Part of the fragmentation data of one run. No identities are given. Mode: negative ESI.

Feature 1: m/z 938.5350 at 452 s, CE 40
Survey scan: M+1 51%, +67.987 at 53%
195.7720: 20
291.8786: 21
300.9960: 100
309.9606: 20
521.0200: 20
540.8671: 21
924.5917: 24

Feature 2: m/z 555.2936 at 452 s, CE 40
146.9622: 36
200.9994: 35
300.9843: 100
487.3149: 68
515.0170: 39
517.1688: 33
555.2893: 54

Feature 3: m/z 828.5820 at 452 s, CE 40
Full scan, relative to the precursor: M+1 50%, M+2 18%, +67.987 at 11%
279.2346: 31
281.2509: 42
300.9649: 55
301.0084: 100
392.8763: 18
502.7376: 19
710.2310: 36

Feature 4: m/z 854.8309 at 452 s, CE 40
70.9604: 7
87.8935: 7
129.1187: 8
154.8198: 7
158.9259: 8
214.8890: 100
300.9676: 13
301.0060: 17
348.0658: 7

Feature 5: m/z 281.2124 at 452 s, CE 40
116.9955: 9
127.0022: 9
194.9886: 7
204.9914: 12
221.0048: 11
232.9859: 13
240.9924: 40
260.9997: 25
263.2043: 14
281.2159: 100

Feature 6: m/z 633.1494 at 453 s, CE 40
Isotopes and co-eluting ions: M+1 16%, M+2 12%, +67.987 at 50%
76.9739: 44
112.9851: 64
300.9837: 100
311.3256: 38
436.1444: 51
460.7076: 37

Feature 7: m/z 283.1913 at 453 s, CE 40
128.9955: 10
183.0128: 10
194.9885: 13
214.9953: 22
216.9916: 29
239.2017: 45
242.9898: 22
262.9977: 33
266.9674: 9
283.1929: 100

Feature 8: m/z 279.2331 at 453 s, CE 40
92.9953: 8
120.9617: 9
148.9567: 8
190.9932: 16
192.9908: 8
218.9891: 24
231.0088: 10
238.9925: 33
259.0002: 37
279.2365: 100

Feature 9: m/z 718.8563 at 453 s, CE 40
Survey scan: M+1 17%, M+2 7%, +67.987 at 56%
50.0233: 23
174.9551: 29
300.9693: 98
301.0133: 100
660.0590: 24
709.7297: 70

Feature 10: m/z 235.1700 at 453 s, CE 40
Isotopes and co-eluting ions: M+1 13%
116.9952: 3
128.9959: 5
138.9292: 4
166.9254: 9
166.9940: 9
194.9893: 9
214.9931: 15
215.0151: 2
216.2313: 22
235.1703: 100

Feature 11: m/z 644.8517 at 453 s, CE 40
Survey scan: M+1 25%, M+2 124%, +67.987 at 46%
65.9418: 8
214.1790: 100
216.1591: 6
254.7984: 7
300.9814: 27

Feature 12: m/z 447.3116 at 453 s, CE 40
118.9655: 4
146.9603: 48
174.9554: 100
242.9434: 47
301.0018: 6
310.9306: 8
447.3099: 6

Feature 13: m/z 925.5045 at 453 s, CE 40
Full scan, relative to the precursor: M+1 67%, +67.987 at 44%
83.9756: 9
94.0299: 10
216.1554: 100
300.9875: 30
491.9635: 12
719.0867: 11

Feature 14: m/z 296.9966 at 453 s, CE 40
92.9276: 25
132.9813: 22
149.0088: 36
160.9759: 36
214.9168: 100
228.9918: 26
248.9975: 18
256.9825: 39
264.9836: 15
276.9940: 36

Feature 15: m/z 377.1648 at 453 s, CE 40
104.9526: 94
110.9756: 27
112.9852: 20
214.9001: 50
214.9374: 19
240.9337: 22
309.1752: 23
309.2122: 18
340.0838: 63
377.1618: 100

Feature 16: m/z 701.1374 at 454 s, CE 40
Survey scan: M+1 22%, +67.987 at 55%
56.1595: 17
57.6799: 15
62.5135: 36
71.4054: 14
82.1097: 14
105.2375: 15
114.3997: 13
300.9786: 100
467.1455: 15

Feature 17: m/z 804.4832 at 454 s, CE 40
78.9581: 8
133.1136: 9
255.2359: 31
273.7602: 7
281.2487: 100
301.0063: 17
696.3098: 8
743.0920: 8
744.5607: 14

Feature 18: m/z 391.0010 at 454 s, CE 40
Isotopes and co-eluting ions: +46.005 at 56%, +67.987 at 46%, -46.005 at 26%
215.1198: 100
255.2371: 9
259.0732: 8
266.9889: 12
300.9699: 16
301.0058: 17
330.9837: 15
350.9904: 15
370.9952: 21
390.9998: 46

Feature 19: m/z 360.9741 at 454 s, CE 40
89.0231: 6
95.0490: 6
157.0109: 5
235.1701: 11
246.1234: 7
275.2018: 25
278.1137: 23
293.2123: 100
300.9897: 9
315.1945: 26

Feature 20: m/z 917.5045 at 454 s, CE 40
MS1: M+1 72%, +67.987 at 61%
117.0607: 19
184.0645: 22
240.1609: 30
300.9623: 36
301.0050: 100
362.8378: 22
392.8447: 24
709.5938: 40

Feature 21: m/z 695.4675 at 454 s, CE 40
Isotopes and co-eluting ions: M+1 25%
91.8730: 5
118.9443: 7
214.1163: 100
279.2347: 7
300.9904: 30
477.0636: 7

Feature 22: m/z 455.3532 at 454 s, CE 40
112.9849: 62
114.9896: 20
212.8537: 12
214.0592: 13
214.0921: 51
214.1333: 45
248.9644: 13
250.9673: 19
300.9907: 24
455.3580: 100

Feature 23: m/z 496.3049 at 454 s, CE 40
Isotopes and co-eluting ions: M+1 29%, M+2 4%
78.9578: 15
155.1434: 4
168.0427: 5
224.0691: 9
225.2225: 6
271.2279: 100
300.9834: 8
496.3045: 82

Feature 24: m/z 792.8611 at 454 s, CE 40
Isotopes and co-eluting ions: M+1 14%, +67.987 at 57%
300.9990: 100
310.2664: 14
520.5916: 16
667.8404: 19
710.4260: 33

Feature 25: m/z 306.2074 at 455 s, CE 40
102.9557: 17
118.9661: 5
125.0973: 4
136.1119: 19
146.9618: 5
174.9572: 6
175.9605: 6
288.1975: 20
300.9869: 30
306.2078: 100

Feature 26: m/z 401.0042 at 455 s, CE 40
63.0359: 14
112.9845: 69
218.0999: 100
228.9902: 15
265.1507: 20
301.0019: 24
340.9866: 24
380.9999: 22

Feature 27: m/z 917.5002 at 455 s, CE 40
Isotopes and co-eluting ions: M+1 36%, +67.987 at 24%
64.3160: 17
103.9170: 12
122.5949: 14
204.3108: 13
300.9785: 100
710.0145: 29

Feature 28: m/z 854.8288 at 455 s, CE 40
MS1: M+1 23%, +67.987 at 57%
64.0874: 19
202.1573: 22
216.1376: 90
216.1645: 100
301.0045: 52
309.7327: 21
456.8661: 21

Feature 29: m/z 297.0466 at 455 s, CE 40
132.9807: 31
149.0104: 47
160.9775: 62
215.8017: 35
215.8275: 91
228.9926: 41
256.9878: 51
264.9882: 26
276.9944: 48
297.0466: 100

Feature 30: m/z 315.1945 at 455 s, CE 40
110.9746: 100
150.9549: 19
178.9472: 29
178.9644: 18
215.7825: 13
215.8191: 24
228.9923: 17
266.9904: 20
294.9823: 14
297.2480: 16

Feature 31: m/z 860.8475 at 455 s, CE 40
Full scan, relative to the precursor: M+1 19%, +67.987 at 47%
72.9665: 9
77.0528: 9
110.0119: 10
159.0478: 12
159.9565: 10
185.1462: 10
206.2398: 11
215.9657: 100
260.7395: 10
300.9874: 25

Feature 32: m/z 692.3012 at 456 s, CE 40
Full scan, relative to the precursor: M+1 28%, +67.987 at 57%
112.9857: 16
159.0068: 13
176.1036: 15
195.0793: 13
300.9812: 100
331.2659: 14
388.0323: 16
427.2106: 15
477.3603: 14
520.1736: 14

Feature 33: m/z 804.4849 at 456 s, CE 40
78.9587: 16
214.0243: 54
214.0509: 65
255.2363: 31
279.2365: 9
281.2486: 100
300.9889: 36
452.7008: 7
744.5662: 12
774.1833: 8

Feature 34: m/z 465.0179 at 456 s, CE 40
96.9595: 12
104.1239: 14
109.0754: 12
141.8804: 14
152.8154: 14
158.9187: 17
300.9907: 100
428.1913: 14
465.0161: 27

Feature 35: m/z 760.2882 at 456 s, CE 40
59.9407: 44
97.9077: 45
102.0606: 46
177.8733: 48
242.0733: 43
300.9771: 100
301.0261: 65
529.2457: 55
731.9730: 51

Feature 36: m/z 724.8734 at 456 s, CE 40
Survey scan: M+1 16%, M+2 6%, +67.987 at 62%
250.9027: 25
300.9719: 100
301.0152: 63
710.8093: 41

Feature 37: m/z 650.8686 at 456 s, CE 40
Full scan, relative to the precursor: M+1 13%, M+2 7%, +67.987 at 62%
135.0878: 11
157.9762: 10
174.9581: 17
216.0003: 100
300.9898: 32
612.9675: 10

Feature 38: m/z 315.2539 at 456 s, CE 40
91.0215: 7
110.9747: 62
150.9550: 12
178.9471: 19
178.9642: 15
266.9905: 14
297.2466: 8
300.9927: 11
313.2413: 7
315.2580: 100

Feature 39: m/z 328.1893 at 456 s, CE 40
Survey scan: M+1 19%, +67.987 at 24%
58.8941: 2
61.9877: 2
136.1129: 3
177.1177: 3
232.1713: 2
260.2020: 32
301.0002: 22
328.1895: 100

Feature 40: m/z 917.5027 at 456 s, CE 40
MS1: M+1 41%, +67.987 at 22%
123.9942: 20
151.8130: 21
300.9665: 51
301.0084: 100
348.7073: 21
709.8787: 49
886.0707: 22

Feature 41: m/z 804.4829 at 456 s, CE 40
78.9579: 16
132.0888: 7
168.0455: 8
215.1440: 89
255.2315: 45
281.2488: 100
301.0073: 15
616.1567: 8
722.6493: 8
744.5687: 16

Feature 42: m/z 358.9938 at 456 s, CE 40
112.9857: 70
215.1060: 52
215.1433: 100
215.1839: 40
222.9637: 58
290.9886: 44
291.2015: 75
313.1841: 87
318.9868: 90
338.9938: 82

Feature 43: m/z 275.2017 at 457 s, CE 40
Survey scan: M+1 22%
92.9953: 3
139.0014: 3
156.9221: 2
178.9935: 3
206.8989: 4
206.9886: 4
214.9953: 3
231.2142: 7
254.9905: 10
275.2014: 100

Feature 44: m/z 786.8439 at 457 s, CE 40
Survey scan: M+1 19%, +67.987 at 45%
217.0486: 68
217.0749: 100
300.9887: 54
693.1077: 25

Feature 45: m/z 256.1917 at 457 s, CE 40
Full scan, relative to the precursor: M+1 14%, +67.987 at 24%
74.0235: 100
212.2036: 7
256.1919: 92

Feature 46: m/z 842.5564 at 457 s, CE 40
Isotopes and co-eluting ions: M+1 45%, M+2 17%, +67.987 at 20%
213.9621: 100
232.9969: 7
300.9684: 15
301.0110: 13
339.7319: 6
513.5002: 7
815.6006: 7

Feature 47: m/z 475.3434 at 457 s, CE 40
64.0824: 7
161.0252: 8
214.9474: 22
214.9733: 67
300.9969: 30
317.2911: 11
413.3486: 14
414.9922: 10
473.3801: 8
475.3459: 100

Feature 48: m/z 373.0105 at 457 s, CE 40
91.0209: 55
146.9598: 61
174.9551: 98
208.9777: 26
225.0101: 38
300.9954: 51
304.9143: 79
305.1734: 49
332.9999: 22
357.0128: 100

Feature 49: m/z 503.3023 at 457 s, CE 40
50.0686: 13
140.9257: 16
174.9572: 16
213.7672: 100
213.8072: 26
300.9962: 47
312.6695: 16
503.3067: 37

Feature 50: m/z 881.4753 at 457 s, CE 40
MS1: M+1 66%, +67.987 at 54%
67.9856: 23
160.8015: 24
283.7400: 25
300.9677: 74
301.0099: 100
678.0881: 27
693.3610: 27
702.1052: 29

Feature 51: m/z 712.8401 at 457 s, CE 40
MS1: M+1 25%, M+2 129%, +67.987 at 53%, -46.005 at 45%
57.9519: 9
91.8788: 9
129.8408: 10
215.2220: 100
215.2472: 13
301.0023: 25
432.7588: 9

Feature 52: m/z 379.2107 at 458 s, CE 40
118.9652: 5
146.9603: 47
174.9554: 100
242.9435: 24

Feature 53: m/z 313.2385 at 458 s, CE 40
74.9901: 6
91.0210: 30
174.9579: 8
176.9615: 8
214.2282: 23
214.2544: 16
252.9924: 8
273.0000: 8
300.9822: 10
313.2430: 100

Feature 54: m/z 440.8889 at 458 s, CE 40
65.0285: 9
144.9469: 9
146.9604: 73
174.9553: 100
300.9753: 13
301.0125: 16
304.9133: 95
373.1610: 14
400.9881: 9
429.2094: 10

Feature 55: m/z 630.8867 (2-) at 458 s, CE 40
99.9481: 14
123.8175: 15
138.3557: 16
152.9941: 25
158.9065: 14
215.8418: 56
215.8679: 100
300.9894: 52
393.7676: 17
1003.9296: 19

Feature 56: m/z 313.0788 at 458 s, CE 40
74.9899: 17
91.0210: 71
146.9612: 19
174.9570: 19
214.0835: 29
214.1093: 100
252.9918: 21
272.9992: 32
300.9713: 18
301.0117: 17

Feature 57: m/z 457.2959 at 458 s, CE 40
115.9088: 25
156.9455: 26
238.1104: 22
300.9661: 53
301.0083: 100
324.8124: 32
416.9994: 33
437.0010: 28

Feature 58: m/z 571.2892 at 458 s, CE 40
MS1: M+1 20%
78.9585: 29
93.9266: 26
96.0933: 26
152.9968: 30
255.2354: 41
296.9491: 26
300.9315: 25
300.9937: 71
503.3120: 29
571.2957: 100

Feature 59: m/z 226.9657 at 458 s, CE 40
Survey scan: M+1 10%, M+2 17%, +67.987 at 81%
86.9934: 10
102.9877: 12
114.9877: 18
130.9826: 84
142.9933: 11
158.9777: 100
162.9999: 8
178.9939: 10
206.9895: 9
216.1936: 24

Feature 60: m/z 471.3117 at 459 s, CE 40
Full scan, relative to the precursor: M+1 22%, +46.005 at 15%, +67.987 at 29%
81.0057: 7
109.0657: 21
125.1140: 8
158.9476: 8
231.7421: 7
300.9831: 34
410.9910: 7
411.2905: 9
427.3279: 28
471.3144: 100

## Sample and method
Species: Triticum aestivum
MS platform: Thermo Q Exactive HF-X Orbitrap
Strain: Zhengmai 7698
Extract: 80% methanol
Method: negative polarity, C18
Material: grain
Run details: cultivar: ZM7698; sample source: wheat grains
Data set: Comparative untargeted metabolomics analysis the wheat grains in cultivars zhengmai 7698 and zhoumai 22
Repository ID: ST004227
